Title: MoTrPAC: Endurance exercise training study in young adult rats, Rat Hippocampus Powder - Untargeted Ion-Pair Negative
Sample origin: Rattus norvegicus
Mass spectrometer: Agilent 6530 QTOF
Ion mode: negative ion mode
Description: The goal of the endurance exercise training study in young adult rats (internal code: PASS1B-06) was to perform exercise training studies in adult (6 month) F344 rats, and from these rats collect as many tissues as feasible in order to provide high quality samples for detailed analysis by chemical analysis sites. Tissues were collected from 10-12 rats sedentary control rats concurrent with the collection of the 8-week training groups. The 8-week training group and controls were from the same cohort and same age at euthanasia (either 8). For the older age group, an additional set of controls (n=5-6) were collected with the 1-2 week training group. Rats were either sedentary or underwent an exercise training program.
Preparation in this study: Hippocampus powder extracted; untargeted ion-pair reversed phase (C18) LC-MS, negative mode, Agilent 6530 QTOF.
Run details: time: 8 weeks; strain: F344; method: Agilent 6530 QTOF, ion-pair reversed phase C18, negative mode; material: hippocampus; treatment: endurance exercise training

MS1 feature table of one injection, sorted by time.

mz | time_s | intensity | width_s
541.021 | 812 | 1.0e3 | 7
679.036 | 813 | 2.3e3 | 40
689.031 | 813 | 2.3e3 | 23
851.050 | 813 | 2.2e3 | 33
641.026 | 813 | 2.1e3 | 25
867.051 | 813 | 1.9e3 | 25
782.057 | 813 | 1.7e3 | 16
615.023 | 813 | 1.7e3 | 24
702.048 | 813 | 1.6e3 | 10
660.040 | 813 | 1.6e3 | 14
579.023 | 813 | 1.4e3 | 16
810.044 | 813 | 1.3e3 | 7
636.019 | 813 | 1.2e3 | 13
612.024 | 813 | 1.1e3 | 13
596.017 | 813 | 1.1e3 | 11
910.071 | 813 | 1.1e3 | 8
743.041 | 814 | 2.8e3 | 19
709.037 | 814 | 2.5e3 | 62
749.047 | 814 | 2.4e3 | 54
823.051 | 814 | 2.4e3 | 30
883.065 | 814 | 1.9e3 | 16
510.130 | 814 | 1.8e3 | 5
760.053 | 814 | 1.6e3 | 6
872.046 | 814 | 1.5e3 | 12
940.076 | 814 | 1.0e3 | 8
912.049 | 814 | 1.0e3 | 15
447.135 | 815 | 4.2e3 | 7
775.044 | 815 | 3.0e3 | 34
787.046 | 815 | 3.0e3 | 36
739.040 | 815 | 2.7e3 | 31
681.031 | 815 | 2.7e3 | 41
791.045 | 815 | 2.6e3 | 46
807.049 | 815 | 2.5e3 | 24
713.035 | 815 | 2.4e3 | 35
665.033 | 815 | 2.4e3 | 14
703.034 | 815 | 2.2e3 | 30
702.059 | 815 | 2.0e3 | 11
633.029 | 815 | 2.0e3 | 32
768.043 | 815 | 1.7e3 | 13
891.059 | 815 | 1.7e3 | 10
